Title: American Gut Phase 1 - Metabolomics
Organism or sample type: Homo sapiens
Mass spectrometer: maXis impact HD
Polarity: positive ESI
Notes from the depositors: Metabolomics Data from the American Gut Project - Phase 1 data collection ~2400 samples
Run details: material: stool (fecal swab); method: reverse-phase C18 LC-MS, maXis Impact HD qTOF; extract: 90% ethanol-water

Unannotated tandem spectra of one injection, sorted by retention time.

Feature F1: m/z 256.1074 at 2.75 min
large: 183.078 / 256.107
small: 138.027 / 139.048 / 145.015 / 146.043 / 147.039 / 152.062 / 160.048 / 161.063 / 163.030 / 168.055 / 177.046 / 178.998 / 182.063 / 189.049 / 196.093 / 205.098 / 207.059 / 227.108 / 233.040 / 233.069

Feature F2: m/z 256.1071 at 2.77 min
large: 256.107
small: 95.026 / 125.023 / 133.080 / 138.034 / 139.038 / 146.041 / 148.056 / 152.062 / 159.047 / 160.050 / 168.053 / 174.074 / 177.067 / 182.061 / 183.077 / 190.069 / 205.019 / 205.092 / 223.027 / 231.035 / 249.041

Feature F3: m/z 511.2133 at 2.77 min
large: 509.220 / 511.212
small: 393.209 / 451.215

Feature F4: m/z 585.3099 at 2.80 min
large: 541.253 / 567.293 / 583.289 / 585.310
small: 93.072 / 152.053 / 152.158 / 207.058 / 249.119 / 271.131 / 277.100 / 373.018 / 391.173 / 403.128 / 442.050 / 458.015 / 493.125 / 497.253 / 510.900 / 525.293 / 529.143 / 542.254

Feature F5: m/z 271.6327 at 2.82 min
large: 145.018 / 189.045 / 207.054 / 227.105 / 233.070 / 249.117 / 251.080
small: 161.066 / 163.028 / 174.072 / 183.078 / 196.086 / 205.091 / 215.060 / 218.099 / 234.073 / 250.116 / 259.084

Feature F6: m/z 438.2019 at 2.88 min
large: 438.206
small: 115.960 / 133.088 / 135.020 / 153.030 / 179.046 / 217.095 / 222.154 / 269.133 / 287.170 / 308.139 / 315.093 / 349.200 / 375.200 / 393.169 / 393.214 / 395.142 / 411.135 / 419.237 / 427.200 / 427.715 / 428.251

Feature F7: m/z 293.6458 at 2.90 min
large: 145.017 / 161.065 / 189.044 / 207.054 / 233.073 / 249.118 / 251.081 / 271.131 / 277.095
small: 89.062 / 152.060 / 163.029 / 174.076 / 183.078 / 196.084 / 205.093 / 218.100 / 227.105 / 234.075 / 259.083 / 262.124 / 272.135

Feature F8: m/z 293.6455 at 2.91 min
large: 145.017 / 161.064 / 163.027 / 183.078 / 189.043 / 207.054 / 233.071 / 251.080 / 271.131 / 277.095
small: 89.061 / 139.058 / 143.000 / 152.059 / 174.072 / 196.086 / 205.092 / 218.100 / 227.107 / 240.109 / 249.121 / 278.101

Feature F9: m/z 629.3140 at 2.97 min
large: 629.314
small: 315.161 / 315.662 / 627.320

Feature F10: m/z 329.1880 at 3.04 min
large: 89.060 / 133.086 / 144.077 / 166.091 / 177.113 / 188.104
small: 87.046 / 90.064 / 122.063 / 134.088 / 210.119 / 217.104 / 221.140 / 265.161

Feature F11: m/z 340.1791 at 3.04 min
large: 340.179
small: 89.060 / 90.064 / 133.086 / 142.034 / 144.079 / 166.090 / 188.103 / 189.046 / 190.054 / 192.041 / 302.733 / 316.162 / 337.158 / 337.676 / 338.172 / 338.671

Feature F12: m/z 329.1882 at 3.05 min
large: 89.060 / 133.087 / 144.078 / 166.091 / 177.113
small: 87.043 / 134.089 / 175.099 / 188.105 / 210.117 / 221.139 / 265.164 / 283.174

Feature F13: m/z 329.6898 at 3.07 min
large: 89.060 / 133.085 / 144.078 / 166.090 / 177.113
small: 87.045 / 90.063 / 134.089 / 173.077 / 178.120 / 188.106 / 210.119 / 221.138 / 232.131 / 271.144 / 277.094 / 309.193

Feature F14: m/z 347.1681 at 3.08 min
large: 347.169
small: 89.061 / 139.031 / 155.101 / 168.055 / 175.102 / 177.111 / 182.057 / 188.101 / 204.072 / 205.016 / 221.138 / 223.031 / 226.089 / 234.115 / 242.112 / 250.052 / 257.110 / 278.746 / 309.188 / 344.214 / 345.147

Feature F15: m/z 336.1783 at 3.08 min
large: 89.059 / 133.085 / 144.079 / 145.015 / 151.070 / 166.091 / 188.103 / 199.133 / 210.116 / 233.071 / 251.079 / 277.096 / 315.157 / 315.663
small: 126.043 / 177.113 / 207.050 / 227.105 / 249.117 / 271.128 / 280.728 / 321.124

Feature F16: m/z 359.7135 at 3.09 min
large: 89.060 / 133.086 / 144.077 / 166.089 / 177.113 / 188.103 / 210.120 / 351.199
small: 145.019 / 163.030 / 178.115 / 207.055 / 218.098 / 232.128 / 233.070 / 240.112 / 251.084 / 254.148 / 277.099 / 337.169 / 337.673 / 351.704

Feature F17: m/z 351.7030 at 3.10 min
large: 89.060 / 133.086 / 144.078 / 166.091 / 177.112 / 188.104
small: 87.044 / 90.062 / 122.065 / 210.117 / 221.138 / 232.128

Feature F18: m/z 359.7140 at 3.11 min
large: 89.060 / 133.087 / 144.078 / 166.091 / 177.114 / 188.105 / 233.070 / 251.081 / 351.200
small: 145.018 / 189.045 / 207.056 / 210.117 / 218.096 / 221.138 / 232.132 / 240.112 / 254.140 / 277.096 / 315.156 / 337.171 / 351.701

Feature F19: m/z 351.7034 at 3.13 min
large: 89.060 / 133.087 / 144.078 / 166.090 / 188.103
small: 90.063 / 177.113 / 210.118 / 221.138 / 232.129 / 265.165 / 283.178

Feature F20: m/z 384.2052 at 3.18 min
large: 384.205
small: 89.060 / 111.042 / 133.087 / 134.090 / 144.078 / 166.090 / 177.110 / 188.103 / 189.043 / 207.054 / 210.115 / 221.136 / 232.131 / 234.073 / 347.174 / 359.696 / 373.213 / 373.716 / 381.700 / 382.202 / 382.702

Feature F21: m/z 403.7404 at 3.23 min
large: 89.060 / 133.086 / 144.078 / 166.092 / 177.111 / 188.103 / 210.118 / 395.228
small: 134.088 / 155.101 / 199.128 / 221.145 / 232.131 / 233.071 / 251.081 / 254.140 / 276.156 / 277.096 / 381.198 / 384.236 / 384.740 / 395.728

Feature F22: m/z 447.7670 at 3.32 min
large: 89.060 / 133.087 / 144.076 / 166.091 / 177.112 / 188.103 / 232.130 / 439.254
small: 189.047 / 199.125 / 210.116 / 221.138 / 243.153 / 254.142 / 265.163 / 276.160 / 395.227 / 425.220 / 428.263 / 436.779 / 437.234 / 439.755

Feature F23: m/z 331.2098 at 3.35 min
large: 331.209
small: 91.056 / 99.979 / 130.935 / 157.031 / 162.089 / 185.927 / 203.074 / 228.045 / 230.911 / 250.980 / 255.162 / 282.020 / 285.886 / 286.145 / 286.991 / 309.114 / 315.190 / 329.160 / 329.197 / 329.343 / 329.678

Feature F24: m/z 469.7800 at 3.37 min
large: 89.060 / 133.086 / 166.091 / 177.112 / 188.105 / 210.118 / 254.142 / 461.266 / 461.766
small: 80.055 / 144.078 / 199.125 / 218.102 / 221.138 / 232.132 / 233.132 / 243.152 / 276.159 / 406.252 / 450.277 / 458.790 / 462.268

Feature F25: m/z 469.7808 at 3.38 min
large: 89.060 / 133.087 / 144.077 / 166.091 / 177.113 / 188.104 / 210.117 / 221.139 / 461.266
small: 103.037 / 199.126 / 232.132 / 243.157 / 254.145 / 276.156 / 309.192 / 450.273 / 450.773 / 458.792 / 459.294 / 461.773 / 462.762

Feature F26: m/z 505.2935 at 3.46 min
large: 89.060 / 133.087 / 166.090 / 177.112
small: 87.046 / 102.069 / 124.082 / 134.090 / 144.077 / 178.115 / 188.104 / 199.127 / 210.119 / 221.138 / 232.130 / 243.153 / 254.141 / 265.167 / 353.217 / 503.310 / 505.298

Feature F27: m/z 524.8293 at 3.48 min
large: 89.060 / 133.086 / 144.077 / 166.091 / 177.112 / 221.138 / 523.275
small: 80.054 / 87.045 / 90.064 / 102.069 / 155.098 / 178.120 / 188.103 / 199.124 / 210.117 / 232.130 / 243.153 / 254.143 / 265.169 / 516.318 / 524.830

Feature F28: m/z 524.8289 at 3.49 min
large: 89.060 / 133.086 / 144.077 / 177.112 / 523.272
small: 87.046 / 90.064 / 102.070 / 117.093 / 166.089 / 188.104 / 199.096 / 199.122 / 210.117 / 221.139 / 232.129 / 243.151 / 254.143 / 265.167 / 516.322 / 516.811 / 524.827

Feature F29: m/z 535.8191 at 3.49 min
large: 89.060 / 133.087 / 177.113 / 210.116 / 232.132 / 254.141 / 527.308 / 527.811 / 535.820
small: 117.091 / 144.077 / 166.091 / 175.096 / 188.105 / 221.138 / 265.166 / 276.152 / 298.167 / 505.288 / 524.827 / 525.327 / 528.310

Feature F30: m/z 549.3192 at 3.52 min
large: 89.060 / 133.085 / 144.077 / 166.091 / 177.113 / 221.139
small: 87.045 / 117.090 / 134.091 / 188.103 / 199.127 / 210.118 / 232.131 / 243.153 / 254.143 / 265.166 / 276.157 / 309.192 / 538.333 / 546.291 / 547.345 / 549.316

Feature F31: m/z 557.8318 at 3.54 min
large: 89.059 / 133.087 / 166.089 / 177.113 / 210.115 / 298.168 / 549.321 / 549.821 / 557.831
small: 87.042 / 144.077 / 178.114 / 188.102 / 199.131 / 221.139 / 232.131 / 243.153 / 254.147 / 276.159 / 309.189 / 546.840 / 550.321

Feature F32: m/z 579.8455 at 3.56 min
large: 89.060 / 133.086 / 177.114 / 568.857 / 571.333 / 571.836 / 579.846
small: 134.090 / 144.078 / 166.091 / 188.102 / 210.121 / 221.139 / 254.142 / 265.166 / 276.155 / 569.353 / 569.863 / 572.340 / 572.823 / 577.371 / 577.871

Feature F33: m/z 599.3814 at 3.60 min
large: 89.061 / 133.086 / 144.078 / 177.113 / 221.139 / 590.866 / 591.372 / 593.346 / 599.387
small: 80.055 / 87.043 / 188.106 / 199.124 / 254.144 / 276.157 / 298.170 / 309.190 / 582.349 / 591.875 / 593.846 / 596.300 / 597.835

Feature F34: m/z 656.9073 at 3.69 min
large: 87.046 / 89.061 / 124.082 / 133.086 / 177.114 / 178.117 / 221.136 / 254.144 / 653.369 / 655.352
small: 80.057 / 103.039 / 117.092 / 166.091 / 173.077 / 188.098 / 210.120 / 232.136 / 243.151 / 265.187 / 298.163 / 309.192

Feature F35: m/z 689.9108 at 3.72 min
large: 89.060 / 133.087 / 177.114 / 687.431 / 689.908
small: 87.046 / 144.079 / 155.101 / 166.089 / 219.117 / 221.142 / 232.131 / 243.151 / 254.142 / 265.164 / 298.167 / 309.156 / 353.223 / 626.446 / 679.422 / 681.390 / 687.929

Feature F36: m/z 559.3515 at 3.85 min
large: 215.128 / 557.307
small: 89.061 / 125.095 / 133.084 / 146.096 / 166.092 / 189.111 / 197.116 / 216.130 / 217.132 / 221.138 / 259.156 / 260.159 / 303.180 / 304.183 / 347.200 / 523.309 / 524.318 / 541.324 / 557.645 / 559.352

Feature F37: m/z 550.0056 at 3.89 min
large: 80.055 / 89.060 / 133.087 / 155.103 / 177.112 / 199.127 / 221.139
small: 87.043 / 90.064 / 102.068 / 103.043 / 111.073 / 113.058 / 124.081 / 135.087 / 146.089 / 168.109 / 178.115 / 240.116 / 243.151 / 265.164 / 335.183

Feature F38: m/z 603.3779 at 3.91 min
large: 215.128 / 601.335 / 601.671 / 603.374
small: 89.059 / 133.087 / 166.090 / 177.114 / 188.106 / 190.110 / 216.131 / 221.140 / 259.147 / 303.179 / 567.339 / 568.345 / 584.653 / 585.347 / 594.692 / 600.008 / 601.024 / 601.290

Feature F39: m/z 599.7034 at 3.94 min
large: 89.060 / 133.087 / 144.078 / 177.113 / 188.103 / 215.126 / 243.153
small: 80.057 / 87.046 / 102.069 / 103.041 / 117.095 / 131.069 / 146.093 / 155.101 / 199.122 / 210.118 / 221.140 / 232.126 / 254.144 / 259.155 / 270.842

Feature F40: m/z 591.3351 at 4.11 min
large: 591.336
small: 89.061 / 102.068 / 133.089 / 161.128 / 166.094 / 177.110 / 188.115 / 199.126 / 209.112 / 221.137 / 223.125 / 235.815 / 243.152 / 255.119 / 298.179 / 441.343 / 508.782 / 576.567 / 588.582 / 589.288 / 589.333

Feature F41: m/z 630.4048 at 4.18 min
large: 89.059 / 199.133 / 630.406
small: 80.060 / 102.069 / 109.103 / 124.082 / 131.067 / 133.087 / 142.939 / 159.105 / 177.113 / 178.123 / 200.138 / 201.115 / 210.120 / 221.138 / 258.236 / 307.845 / 347.941 / 352.210 / 595.384

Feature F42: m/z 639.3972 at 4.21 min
large: 199.133 / 636.359
small: 89.058 / 133.087 / 154.994 / 155.101 / 156.056 / 163.100 / 173.123 / 175.096 / 177.110 / 196.084 / 200.137 / 201.109 / 216.122 / 225.153 / 232.108 / 287.181 / 386.142 / 470.917 / 637.315 / 637.354

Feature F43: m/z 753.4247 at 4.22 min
large: 753.423
small: 87.041 / 89.061 / 133.089 / 143.087 / 171.110 / 175.862 / 177.114 / 189.081 / 249.839 / 250.875 / 427.201 / 457.142 / 505.279 / 551.288 / 596.353 / 669.396 / 713.075 / 723.886 / 725.896 / 732.525 / 750.482

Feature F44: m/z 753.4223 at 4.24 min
large: 753.424
small: 89.059 / 133.087 / 155.075 / 177.109 / 180.107 / 199.123 / 207.066 / 230.146 / 238.179 / 254.128 / 308.958 / 348.221 / 405.250 / 525.303 / 555.270 / 669.407 / 672.411 / 701.597 / 721.602 / 744.422 / 751.420

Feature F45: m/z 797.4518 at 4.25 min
large: 797.450
small: 130.073 / 133.088 / 177.112 / 229.141 / 233.066 / 317.187 / 377.169 / 378.218 / 379.156 / 526.983 / 580.214 / 598.752 / 606.126 / 636.732 / 639.255 / 678.369 / 711.923 / 795.355 / 795.597 / 795.808 / 795.870

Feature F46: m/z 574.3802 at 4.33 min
large: 143.107 / 574.383
small: 89.062 / 133.084 / 147.097 / 155.094 / 188.106 / 557.349 / 558.354

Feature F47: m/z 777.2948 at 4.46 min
large: 777.296
small: 101.059 / 157.085 / 183.112 / 187.135 / 193.049 / 195.059 / 238.078 / 239.927 / 244.149 / 251.081 / 269.142 / 309.209 / 325.210 / 327.094 / 362.874 / 385.099 / 386.086 / 430.124 / 473.087 / 505.297 / 632.248

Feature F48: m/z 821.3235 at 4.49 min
large: 821.320
small: 89.059 / 107.051 / 133.089 / 166.087 / 177.114 / 217.027 / 237.076 / 239.142 / 245.095 / 357.996 / 385.090 / 430.123 / 446.216 / 481.263 / 555.273 / 571.153 / 602.207 / 781.646 / 817.355 / 818.361 / 819.402

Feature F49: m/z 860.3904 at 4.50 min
large: 89.061 / 177.110 / 179.133 / 213.152 / 237.083 / 282.081 / 341.066 / 375.179 / 385.090 / 429.118 / 430.122 / 474.163 / 601.326 / 667.572 / 712.710 / 759.490 / 779.524 / 841.441
small: 133.036 / 144.074 / 225.058 / 857.483

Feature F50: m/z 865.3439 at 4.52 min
large: 865.353
small: 91.078 / 160.115 / 193.048 / 199.108 / 245.082 / 283.116 / 386.946 / 403.994 / 405.159 / 425.213 / 453.250 / 458.360 / 502.205 / 567.234 / 653.343 / 673.221 / 804.013 / 822.016 / 836.851 / 862.123 / 862.411

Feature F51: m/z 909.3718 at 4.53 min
large: 909.375
small: 143.071 / 149.024 / 171.119 / 177.120 / 183.118 / 193.047 / 209.138 / 237.075 / 241.092 / 292.919 / 477.164 / 501.941 / 551.326 / 586.614 / 616.990 / 700.358 / 831.393 / 881.374 / 905.406 / 907.471 / 907.709

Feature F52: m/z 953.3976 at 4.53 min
large: 953.405
small: 117.128 / 157.098 / 185.135 / 193.052 / 221.139 / 239.181 / 295.135 / 386.093 / 400.166 / 429.112 / 465.178 / 498.164 / 541.205 / 589.262 / 723.611 / 869.604 / 877.279 / 933.592 / 949.442 / 950.451 / 951.513

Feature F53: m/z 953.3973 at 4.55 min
large: 953.398
small: 81.073 / 133.083 / 141.090 / 191.109 / 329.150 / 340.964 / 377.196 / 417.158 / 421.200 / 429.119 / 451.193 / 451.251 / 466.188 / 497.232 / 525.261 / 595.260 / 773.723 / 781.265 / 871.385 / 949.441 / 951.342

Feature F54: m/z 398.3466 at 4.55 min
large: 398.342
small: 107.054 / 109.100 / 149.136 / 183.110 / 206.189 / 213.077 / 275.101 / 327.166 / 336.132 / 337.174 / 338.149 / 348.344 / 371.155 / 373.962 / 378.148 / 379.075 / 379.170 / 382.307 / 393.114 / 396.177 / 396.331

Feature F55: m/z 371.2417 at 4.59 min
large: 309.168 / 369.188 / 369.229 / 371.236
small: 133.099 / 171.021 / 177.124 / 182.015 / 226.208 / 237.148 / 250.151 / 272.163 / 282.896 / 287.945 / 291.807 / 297.180 / 311.151 / 311.933 / 315.215 / 337.255 / 349.009 / 352.043

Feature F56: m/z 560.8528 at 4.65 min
large: 102.068 / 116.059 / 133.084 / 137.061 / 144.079 / 179.049 / 183.139 / 197.124 / 199.128 / 234.172 / 243.156 / 302.852 / 307.056 / 367.114 / 428.198 / 445.063 / 481.272 / 514.540 / 539.331 / 558.423 / 558.784 / 559.300

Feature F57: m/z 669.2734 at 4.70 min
large: 609.255 / 669.273
small: 177.109 / 178.112 / 198.087 / 227.166 / 326.980 / 334.658 / 365.193 / 372.174 / 382.202 / 427.223 / 430.191 / 489.205 / 549.223 / 552.238 / 582.297 / 610.253 / 612.274 / 624.931 / 651.134 / 666.352

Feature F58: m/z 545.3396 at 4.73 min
large: 89.063 / 151.056 / 166.102 / 175.148 / 176.136 / 180.159 / 220.123 / 225.188 / 240.114 / 255.155 / 286.908 / 305.176 / 329.193 / 341.191 / 373.113 / 422.252 / 423.252 / 459.252 / 542.270 / 542.423 / 543.251 / 543.286

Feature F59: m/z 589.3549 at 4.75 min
large: 589.356
small: 85.066 / 87.046 / 95.053 / 102.066 / 133.085 / 134.089 / 168.103 / 171.140 / 225.186 / 231.141 / 285.114 / 287.168 / 355.171 / 355.249 / 406.687 / 551.382 / 561.808 / 570.565 / 586.333 / 587.252 / 587.330

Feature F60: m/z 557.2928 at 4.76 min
large: 557.288
small: 81.070 / 89.059 / 138.035 / 146.089 / 199.101 / 211.139 / 244.131 / 259.063 / 259.173 / 275.117 / 276.159 / 331.183 / 375.223 / 381.251 / 465.722 / 495.226 / 519.904 / 520.157 / 546.844 / 555.254 / 555.630
